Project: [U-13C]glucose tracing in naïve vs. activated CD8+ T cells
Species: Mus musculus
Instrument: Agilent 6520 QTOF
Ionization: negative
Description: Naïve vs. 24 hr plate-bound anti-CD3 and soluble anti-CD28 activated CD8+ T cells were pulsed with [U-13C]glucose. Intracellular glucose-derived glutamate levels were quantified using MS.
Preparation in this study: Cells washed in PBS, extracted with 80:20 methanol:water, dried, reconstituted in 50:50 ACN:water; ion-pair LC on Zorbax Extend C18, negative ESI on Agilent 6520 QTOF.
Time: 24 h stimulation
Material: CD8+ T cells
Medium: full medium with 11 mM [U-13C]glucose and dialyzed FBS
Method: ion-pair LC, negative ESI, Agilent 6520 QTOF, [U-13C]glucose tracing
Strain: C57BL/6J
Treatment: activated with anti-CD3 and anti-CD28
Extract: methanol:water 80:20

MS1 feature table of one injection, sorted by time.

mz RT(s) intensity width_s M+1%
538.316 284 2.4e3 3 39
464.315 284 1.5e3 2 40
614.344 284 1.2e3 2 54
526.330 285 2.0e3 3 -
612.331 285 1.4e3 2 44
558.335 285 2.1e3 2 -
500.279 285 2.1e3 4 36
503.287 285 1.2e3 4 -
483.319 286 3.1e3 3 32
571.372 286 2.4e3 3 34
588.331 286 1.9e3 2 31
508.339 286 1.5e3 2 39
114.997 287 1.5e3 2 -
439.292 287 2.9e3 2 26
512.300 287 1.4e3 3 -
436.283 287 2.8e3 2 25
451.334 287 1.3e3 1 -
564.329 288 1.4e3 2 40
549.361 288 1.7e3 2 -
554.374 288 3.9e3 2 -
551.367 288 2.6e3 2 -
550.361 288 1.9e3 2 -
553.374 289 4.8e3 2 -
452.278 289 4.6e3 3 34
552.370 289 3.5e3 1 -
530.302 289 2.4e3 3 34
559.393 289 2.3e3 2 -
455.289 289 4.2e3 2 28
467.327 289 2.2e3 2 -
465.320 289 1.8e3 2 -
469.335 289 1.6e3 2 -
538.315 290 2.7e3 2 -
526.334 290 2.3e3 2 -
226.985 290 2.1e3 8 -
529.351 290 1.5e3 3 -
296.986 290 1.4e3 5 -
482.310 291 1.6e3 3 -
500.277 291 1.2e3 3 38
482.315 291 1.3e3 3 -
478.293 292 4.1e3 2 37
512.300 292 1.5e3 2 -
452.278 294 4.1e3 2 30
469.334 294 2.1e3 1 26
455.288 294 4.3e3 2 25
467.326 294 1.9e3 2 37
134.865 294 1.5e3 6 -
465.324 294 1.3e3 2 -
363.074 294 2.2e3 4 -
362.071 294 4.5e3 6 -
364.077 294 2.1e3 6 -
132.867 294 1.3e3 8 -
296.983 295 1.2e3 1 -
279.038 295 1.2e3 2 -
285.059 295 2.1e3 1 -
247.079 295 1.6e3 3 -
286.058 295 3.7e3 6 -
287.062 295 1.7e3 4 -
297.094 296 2.6e3 6 20
332.039 296 1.6e3 6 -
285.055 296 1.9e3 2 -
289.066 296 3.0e3 6 -
247.075 297 2.1e3 5 -
112.012 297 2.9e3 10 -
114.013 298 3.6e3 7 -
115.020 298 2.7e3 6 -
285.059 298 1.9e3 3 -
285.056 299 1.4e3 1 -
111.010 299 1.9e3 9 -
114.990 299 1.6e3 3 -
177.025 299 1.3e3 4 -
175.015 299 2.8e3 4 -
429.027 299 2.1e3 8 -
233.066 299 1.9e3 2 25
137.036 300 2.5e3 5 -
138.040 300 1.2e3 5 -
426.018 300 1.8e3 12 -
428.024 301 2.1e3 11 -
423.008 301 1.9e3 11 -
424.011 301 1.3e3 9 -
427.021 301 3.2e3 11 -
425.015 301 3.1e3 12 -
226.982 302 2.0e3 8 -
464.981 302 1.3e3 12 -
462.976 303 1.2e3 10 -
115.020 303 1.7e3 7 -
170.996 303 3.2e3 3 -
177.039 304 3.0e3 5 -
132.030 304 2.4e3 4 -
176.037 304 1.8e3 4 -
178.044 304 2.5e3 4 -
134.036 304 1.5e3 3 -
429.025 305 1.5e3 7 -
226.981 306 1.9e3 17 -
167.055 307 1.9e3 5 -
524.255 307 2.9e3 1 -
526.253 307 2.0e3 2 -
115.017 308 1.5e3 2 -
128.012 308 2.3e3 22 -
128.959 309 2.5e3 11 -
248.581 310 1.5e3 8 -
